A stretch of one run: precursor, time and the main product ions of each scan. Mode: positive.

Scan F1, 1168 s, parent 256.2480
69.071	133
71.086	179
74.060	220
83.084	127
85.100	69
86.058	69
88.075	1000
97.099	69
100.078	60
102.091	670
114.093	76
116.105	206
130.124	86
158.152	59

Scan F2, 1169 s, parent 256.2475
69.070	79
71.049	78
71.085	140
74.060	285
83.086	128
85.101	102
88.076	1000
89.081	72
97.101	58
100.073	64
102.091	597
116.106	188
130.120	81
158.156	68

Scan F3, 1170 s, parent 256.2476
69.069	147
71.049	58
71.085	131
74.060	214
83.085	82
85.100	81
86.061	84
88.075	1000
95.085	65
97.100	108
102.091	671
116.108	203
130.123	73
172.167	52

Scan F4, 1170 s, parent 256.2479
69.071	101
71.047	64
71.085	130
74.059	238
83.086	103
86.059	74
88.075	1000
95.086	98
97.101	79
100.075	71
102.092	567
103.093	70
116.106	119
130.121	109

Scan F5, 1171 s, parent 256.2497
69.067	164
71.085	156
74.061	321
83.087	103
85.068	54
85.102	73
88.076	1000
89.080	73
95.089	58
97.101	89
102.093	629
103.100	71
116.109	229
158.151	56

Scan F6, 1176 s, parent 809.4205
69.073	30
109.075	44
161.132	36
179.157	42
227.178	33
247.172	35
257.227	51
267.220	47
285.225	102
286.219	33
301.209	50
303.231	1000
304.235	244
689.436	35

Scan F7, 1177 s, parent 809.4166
135.118	69
173.130	48
175.148	31
193.162	31
227.177	31
243.186	31
259.201	41
267.208	59
285.222	115
286.221	38
303.233	1000
304.234	259
405.211	37
507.212	52

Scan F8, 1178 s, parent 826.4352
135.136	64
147.126	74
257.225	75
267.242	84
273.246	55
285.222	75
286.222	59
303.230	1000
304.231	206
384.212	56
421.225	57
774.464	60
809.445	96
810.442	104

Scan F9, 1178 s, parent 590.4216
85.064	157
113.058	128
123.117	86
131.060	53
151.110	57
198.141	55
217.149	56
235.176	130
253.180	1000
254.181	236
269.064	51
303.004	66
303.231	78
321.234	126

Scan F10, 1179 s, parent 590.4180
71.051	55
85.064	64
109.119	76
113.058	87
123.119	69
235.169	131
253.180	1000
254.188	150
303.240	135
303.280	78
304.238	108
321.243	72

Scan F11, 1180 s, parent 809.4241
123.117	34
267.210	54
285.221	162
286.231	30
303.232	1000
304.239	196
305.236	32
507.217	40

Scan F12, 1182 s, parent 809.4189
123.113	34
135.117	33
257.230	38
267.210	36
285.222	106
303.233	1000
304.235	183

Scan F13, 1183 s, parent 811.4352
257.232	31
267.208	38
285.217	103
286.224	55
303.231	1000
304.236	315
403.209	33
509.228	32

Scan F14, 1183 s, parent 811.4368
121.100	32
161.131	55
267.211	55
285.221	140
303.231	1000
304.233	308
305.239	40
509.253	39

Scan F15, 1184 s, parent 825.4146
135.093	34
267.226	36
285.220	109
286.226	44
303.231	1000
304.235	150
809.438	50

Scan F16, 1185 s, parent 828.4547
95.082	53
109.103	82
161.132	53
262.248	56
267.209	116
285.224	119
286.238	58
303.231	1000
304.235	371
405.198	54
509.225	57
809.431	56
811.459	103
812.416	65

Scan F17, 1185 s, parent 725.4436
91.051	49
161.125	81
229.153	53
257.256	50
267.212	81
285.221	119
301.213	157
303.231	1000
304.231	316
319.235	113
321.235	52
455.289	52
549.385	48
625.363	48

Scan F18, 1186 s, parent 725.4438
145.109	59
149.130	59
201.165	54
227.178	60
229.163	56
267.221	87
285.220	183
301.211	96
303.230	1000
304.236	210
305.235	56
319.224	101
320.228	59
725.450	67

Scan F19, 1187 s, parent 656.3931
95.085	91
135.116	151
151.078	119
191.105	94
215.143	137
233.155	602
234.156	178
267.208	118
285.223	191
303.233	1000
304.238	239
407.241	285
407.301	124
408.252	98

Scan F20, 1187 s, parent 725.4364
81.070	35
121.104	33
135.116	40
175.145	44
257.229	36
267.214	52
285.217	127
286.220	35
301.212	112
303.232	1000
304.232	288
319.225	75
320.242	33
707.442	47

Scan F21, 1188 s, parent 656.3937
95.082	88
133.099	101
135.117	83
177.088	91
187.147	91
189.160	113
215.141	227
233.153	824
234.155	155
285.222	186
286.224	78
303.233	1000
304.233	227
407.242	293

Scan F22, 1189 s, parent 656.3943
81.070	83
109.100	78
135.117	92
177.090	115
187.147	119
189.161	73
215.143	303
233.154	898
234.160	155
285.223	217
303.232	1000
304.236	302
407.241	322
408.252	112

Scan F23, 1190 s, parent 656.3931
81.070	80
95.087	65
135.115	73
177.093	81
187.148	96
215.143	163
233.155	698
234.159	137
267.208	75
285.220	105
303.231	1000
304.232	172
407.240	293
408.242	81

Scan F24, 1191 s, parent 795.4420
228.183	68
267.208	107
268.212	109
275.254	62
285.209	174
289.223	69
303.232	1000
304.236	340
321.250	60
371.223	130
372.235	65
392.235	62
475.294	78
493.229	76

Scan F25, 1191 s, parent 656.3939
133.100	124
135.117	50
177.090	113
187.147	99
215.141	202
233.153	674
234.158	141
257.226	50
267.214	64
285.220	163
303.232	1000
304.236	169
407.239	266
408.246	56

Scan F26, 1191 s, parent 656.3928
95.087	92
133.098	106
135.117	86
177.087	151
187.149	120
189.163	82
215.142	180
233.152	837
234.156	158
285.222	161
303.232	1000
304.235	282
407.240	278
408.247	95

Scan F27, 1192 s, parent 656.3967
81.069	90
133.101	80
135.120	72
177.090	72
187.152	73
215.142	246
233.153	726
234.157	152
267.214	93
285.222	118
303.234	1000
304.241	196
407.241	274
408.249	88

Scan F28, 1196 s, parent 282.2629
67.053	177
69.070	918
71.084	531
81.071	182
83.086	1000
93.072	329
95.085	386
97.065	242
97.101	644
100.077	285
107.084	338
111.081	271
111.116	259
114.091	220

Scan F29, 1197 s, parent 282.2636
67.054	272
69.069	907
71.085	441
72.080	216
81.072	223
83.086	1000
95.086	511
97.101	717
100.075	393
111.083	296
111.116	234
114.091	227
121.101	235
128.107	280

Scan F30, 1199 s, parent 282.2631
69.069	784
71.085	260
81.070	319
83.085	1000
85.100	165
86.060	191
95.086	324
97.102	604
100.077	288
107.084	227
111.079	197
114.091	281
121.101	204
135.117	235

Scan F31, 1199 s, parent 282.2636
69.069	945
71.085	281
81.070	190
83.085	1000
85.101	218
93.070	195
95.086	346
97.064	273
97.101	649
100.076	359
111.116	198
114.090	226
121.101	219
135.117	186

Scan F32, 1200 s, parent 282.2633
67.054	195
69.070	1000
81.069	331
83.085	936
86.058	189
93.070	263
95.087	316
97.065	329
97.102	738
100.075	398
109.102	202
111.081	233
111.117	213
114.091	313

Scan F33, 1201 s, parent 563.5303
83.088	45
149.135	39
156.139	51
184.168	52
247.236	103
265.252	90
282.278	1000
283.284	265

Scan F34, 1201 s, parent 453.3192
95.084	227
109.101	167
121.103	244
149.135	182
163.112	208
187.145	215
189.165	344
201.164	544
205.155	289
219.176	1000
235.169	328
247.171	249
407.332	269
435.329	261

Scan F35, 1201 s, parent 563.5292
83.086	32
97.101	31
128.104	30
135.115	37
247.242	63
265.252	136
282.278	1000
283.282	165

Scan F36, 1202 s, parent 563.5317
95.084	65
114.088	35
170.163	32
247.239	70
265.255	102
266.291	33
282.280	1000
283.277	222
284.294	61

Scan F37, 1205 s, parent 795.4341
69.071	58
99.081	62
159.113	52
233.182	51
267.208	108
268.229	57
285.220	216
286.238	46
301.217	48
303.233	1000
304.235	165
441.279	51
491.292	62
617.804	47

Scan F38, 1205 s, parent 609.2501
151.063	270
181.101	255
255.197	255
287.233	255
440.123	255
559.228	305
573.386	275
591.255	1000
591.431	300
592.266	680
605.351	255

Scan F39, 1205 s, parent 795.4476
163.091	45
175.121	45
207.171	50
228.184	48
267.209	82
267.267	68
285.223	117
286.230	43
303.231	1000
304.257	163
367.435	49
371.225	77
475.344	44
493.238	79

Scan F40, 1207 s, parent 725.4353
81.070	67
105.067	67
137.092	98
161.131	108
179.143	73
267.214	128
283.206	114
285.222	169
286.214	68
301.215	314
303.233	1000
304.236	324
319.222	78
405.198	74

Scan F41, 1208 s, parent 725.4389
81.074	45
109.100	46
137.092	44
147.116	43
179.142	89
187.148	43
265.196	92
267.207	105
283.208	200
285.219	197
286.219	67
301.213	246
303.232	1000
304.235	167

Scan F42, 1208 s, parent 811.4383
121.099	43
133.100	69
135.118	40
177.110	42
257.231	65
267.208	100
269.265	52
285.217	100
301.208	43
303.232	1000
304.233	243
327.226	43
407.247	52
493.268	72

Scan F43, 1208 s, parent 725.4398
95.085	44
119.084	57
125.091	48
161.132	46
255.209	57
265.191	70
267.211	121
283.199	111
285.222	262
301.217	257
302.224	90
303.230	1000
304.235	191
319.229	55

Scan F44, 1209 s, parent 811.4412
137.132	40
151.115	36
151.161	34
161.133	32
193.148	33
267.207	38
285.216	126
285.256	77
303.231	1000
304.234	214
405.203	33
406.231	34

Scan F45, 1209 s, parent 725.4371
95.086	44
123.078	49
133.100	61
161.132	57
225.163	50
267.214	65
275.247	48
283.206	114
285.217	193
286.229	51
301.214	229
302.217	86
303.232	1000
304.235	210

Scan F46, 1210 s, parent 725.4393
137.094	42
149.098	42
151.112	46
161.132	72
179.143	61
265.190	77
267.207	58
283.202	142
284.205	49
285.218	176
301.217	265
302.222	82
303.232	1000
304.234	207

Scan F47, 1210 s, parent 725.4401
95.081	47
107.082	52
123.114	55
151.110	49
227.186	58
265.195	80
267.208	91
283.202	104
285.220	137
301.216	228
302.221	64
303.233	1000
304.238	225
319.236	51

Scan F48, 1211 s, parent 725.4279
95.087	47
135.114	48
161.132	47
211.146	45
255.212	57
265.201	72
267.209	103
275.232	46
283.204	116
285.225	115
301.217	270
302.221	70
303.230	1000
304.236	176

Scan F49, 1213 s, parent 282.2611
67.053	218
69.069	750
71.084	330
81.068	285
83.086	833
86.059	354
95.084	478
97.064	387
97.100	1000
100.075	529
109.100	275
111.079	303
121.101	386
135.114	286

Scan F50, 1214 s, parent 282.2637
67.057	198
69.069	1000
71.086	367
81.071	284
83.085	824
93.070	224
95.085	371
97.066	288
97.101	670
100.075	422
107.085	203
109.101	263
114.095	220
121.100	211

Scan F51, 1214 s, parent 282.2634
69.070	725
71.085	255
81.070	255
83.085	1000
93.070	271
95.085	316
97.065	228
97.102	583
100.076	301
109.101	200
111.080	272
111.118	191
114.092	241
121.102	271

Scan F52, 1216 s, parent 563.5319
83.088	32
97.104	46
123.116	44
135.113	40
226.261	43
247.245	67
265.250	130
266.250	38
282.278	1000
283.283	212
284.276	35
285.076	81
462.025	32

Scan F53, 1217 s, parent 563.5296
83.084	69
97.109	82
125.129	43
147.119	55
184.172	39
193.127	55
231.141	40
247.243	115
248.283	49
265.253	183
266.242	62
282.278	1000
283.283	223
285.088	59

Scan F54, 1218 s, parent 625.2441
81.068	478
112.095	440
253.171	434
273.219	509
285.229	522
301.250	503
303.228	1000
303.308	434
538.257	434
539.238	560
565.234	528
566.255	516
608.282	509
609.336	604

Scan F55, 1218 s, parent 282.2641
69.070	924
71.085	329
81.069	433
83.085	1000
93.070	264
95.087	494
97.064	271
97.101	702
100.076	306
109.101	233
111.079	312
111.116	240
114.091	247
121.100	238

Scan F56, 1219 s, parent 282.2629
69.071	726
71.085	322
81.070	376
83.085	1000
93.070	301
95.085	283
97.065	225
97.101	620
100.076	290
107.085	268
111.080	243
111.116	262
114.090	305
121.100	304

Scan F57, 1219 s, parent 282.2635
69.070	1000
71.085	355
81.071	393
83.085	914
86.060	263
93.069	221
95.086	385
97.064	308
97.101	802
100.075	311
107.085	210
109.100	221
111.079	261
114.091	295

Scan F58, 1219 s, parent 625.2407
147.113	186
203.182	285
221.114	378
267.205	287
285.224	261
290.198	181
303.234	1000
321.241	218
521.247	192
538.253	638
565.229	322
566.245	186
607.256	239
608.259	287

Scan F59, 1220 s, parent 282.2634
69.070	1000
71.085	266
81.069	386
83.086	914
86.058	242
93.069	243
95.087	348
97.065	255
97.102	784
100.075	264
107.086	280
111.116	260
121.100	306
135.116	338

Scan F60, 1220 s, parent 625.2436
153.118	158
187.156	150
203.177	255
221.115	262
267.207	228
271.174	253
285.220	416
289.217	156
303.230	1000
321.250	242
538.251	556
565.242	202
566.233	225
607.262	216

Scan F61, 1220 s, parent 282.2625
69.070	903
71.086	297
81.069	235
83.086	1000
86.060	187
93.069	221
95.085	352
97.066	228
97.102	662
100.075	390
107.085	242
109.100	194
111.116	206
114.092	194

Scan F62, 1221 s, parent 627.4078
81.069	139
135.114	164
161.131	157
165.055	158
203.176	314
221.118	196
267.212	161
271.170	196
285.215	370
289.173	237
303.230	1000
304.239	236
321.242	162
625.273	456

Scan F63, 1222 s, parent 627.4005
81.071	122
109.065	97
119.086	169
123.114	134
203.180	137
221.118	274
267.211	180
271.167	164
285.219	238
289.179	304
303.233	1000
304.232	204
321.240	134
625.265	321

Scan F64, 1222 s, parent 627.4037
109.099	106
133.099	189
135.117	111
161.131	129
179.141	138
203.181	232
221.117	314
271.170	116
285.223	340
289.178	239
303.232	1000
304.232	312
321.246	163
625.260	223

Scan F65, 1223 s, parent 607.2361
113.061	651
179.134	808
203.175	1000
285.205	651
289.188	952

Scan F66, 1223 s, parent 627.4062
81.069	117
123.117	93
161.130	95
203.178	304
221.116	208
222.115	90
267.207	143
271.167	144
285.219	325
289.177	175
303.231	1000
304.230	183
321.245	87
625.257	97

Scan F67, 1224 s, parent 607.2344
133.102	397
135.125	405
203.187	504
226.151	458
267.192	496
289.170	1000
290.187	382
303.241	466
450.349	389
547.240	641

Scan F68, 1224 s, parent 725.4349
95.084	59
109.065	55
135.117	70
179.137	69
189.162	59
267.208	130
268.216	64
283.200	138
285.221	174
301.217	346
302.221	121
303.231	1000
304.234	317
319.229	62

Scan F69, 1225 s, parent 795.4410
179.135	46
227.186	44
267.212	89
285.221	123
286.223	79
303.230	1000
304.234	189
305.231	45
321.240	60
321.277	41
353.216	56
371.221	194
372.224	63
493.259	44

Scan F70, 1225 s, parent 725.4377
81.069	79
133.103	52
135.114	74
161.130	85
227.179	75
265.191	66
267.206	135
283.204	171
285.225	188
301.214	362
302.217	94
303.232	1000
304.233	206
319.226	69

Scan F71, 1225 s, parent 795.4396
137.097	56
161.128	57
257.223	63
267.208	62
285.219	208
303.231	1000
304.232	305
322.245	45
353.240	80
371.219	240
372.222	71
475.241	73
493.239	62
673.428	55

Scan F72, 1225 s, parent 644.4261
81.062	59
165.050	112
175.151	60
203.180	59
221.117	114
267.241	83
271.166	146
285.222	278
286.221	137
289.181	258
290.178	73
303.231	1000
304.235	223
307.196	201

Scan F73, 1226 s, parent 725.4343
81.071	66
121.097	51
135.116	55
149.130	68
163.109	65
179.141	50
267.211	145
283.203	67
285.223	222
301.217	324
302.219	77
303.232	1000
304.236	228
319.230	77

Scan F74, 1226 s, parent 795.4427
119.122	50
241.205	41
259.213	43
267.213	82
285.221	120
303.230	1000
304.234	212
321.240	77
353.213	49
371.221	138
475.226	77
493.241	50
673.429	53
673.492	41

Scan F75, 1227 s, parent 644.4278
153.051	52
179.141	72
201.143	51
203.180	100
221.110	116
221.143	57
243.176	68
268.210	56
285.219	144
289.181	86
303.230	1000
304.230	177
307.190	69
321.244	110

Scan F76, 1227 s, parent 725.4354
125.096	33
135.115	47
161.132	34
257.227	34
265.191	33
267.208	84
283.210	38
285.219	146
286.228	38
301.217	172
302.219	56
303.230	1000
304.235	170
319.229	47

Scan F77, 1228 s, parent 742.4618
227.177	65
267.205	86
283.202	85
285.214	162
285.260	128
301.218	388
302.238	61
303.231	1000
304.233	217
317.225	61
319.264	63
405.238	65
423.225	70
423.265	75

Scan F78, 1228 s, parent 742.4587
161.121	47
187.145	44
225.165	43
255.215	51
267.207	65
283.207	57
285.220	65
286.229	45
301.216	182
302.223	45
303.230	1000
304.235	237
319.248	58
725.517	44

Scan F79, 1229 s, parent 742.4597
123.117	41
133.095	48
162.138	35
173.134	36
267.221	111
275.227	45
285.221	125
301.216	153
302.226	95
303.231	1000
304.233	217
305.237	42
319.227	36
725.421	54

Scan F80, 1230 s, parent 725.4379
81.068	40
109.067	35
123.116	34
175.151	44
227.178	41
257.223	39
259.204	33
267.211	102
285.221	176
286.225	35
301.216	184
302.219	63
303.231	1000
304.236	228

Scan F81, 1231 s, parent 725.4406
81.070	33
123.117	30
135.119	31
161.133	47
179.138	51
267.210	83
273.220	31
283.207	34
285.222	208
286.225	38
301.215	194
302.222	46
303.231	1000
304.234	234

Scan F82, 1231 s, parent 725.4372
81.069	45
109.062	46
135.115	45
161.132	40
259.206	41
267.208	77
273.220	38
283.202	37
285.220	213
286.222	43
301.219	234
302.220	44
303.231	1000
304.238	199

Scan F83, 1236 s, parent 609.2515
302.226	221
531.218	308
559.247	254
591.264	1000
591.337	404
592.257	275

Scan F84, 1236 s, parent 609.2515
93.074	205
203.223	159
353.408	136
531.240	169
550.244	128
559.244	136
560.241	136
591.255	1000
592.242	502

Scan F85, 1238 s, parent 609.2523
233.141	39
289.189	40
293.219	49
407.470	39
471.829	47
531.231	133
532.249	86
550.261	86
559.242	101
577.211	43
591.253	1000
591.507	43
592.261	407
593.336	46

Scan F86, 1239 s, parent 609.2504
477.196	60
531.260	129
550.267	67
559.226	106
577.218	52
591.256	1000
592.263	436
593.263	64

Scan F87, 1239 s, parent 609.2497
531.250	101
532.257	58
550.252	49
559.226	132
591.257	1000
592.265	398
593.260	61

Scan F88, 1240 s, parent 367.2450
91.055	173
117.070	574
131.083	583
133.101	1000
143.083	194
145.102	305
159.116	679
173.127	245
209.136	191
223.148	373
251.144	176
265.192	185
269.153	796
311.204	196

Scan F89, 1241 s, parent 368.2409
95.085	210
105.069	234
111.050	226
117.070	849
131.085	425
133.101	1000
145.099	342
159.117	633
165.090	238
175.146	213
209.134	266
223.148	248
269.155	614
311.198	365

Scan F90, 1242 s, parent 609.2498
531.235	163
532.232	77
549.257	63
559.230	160
560.238	65
591.257	1000
591.458	70
592.265	426
593.263	98

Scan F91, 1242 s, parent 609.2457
531.236	133
532.235	56
559.223	84
560.225	54
591.256	1000
592.267	502
593.329	50

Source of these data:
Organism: Eremophila platycalyx
Instrument: micrOTOF-Q II
Sample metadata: setting: eremean; material: leaf extract; phylogenetic clade: h11
Study: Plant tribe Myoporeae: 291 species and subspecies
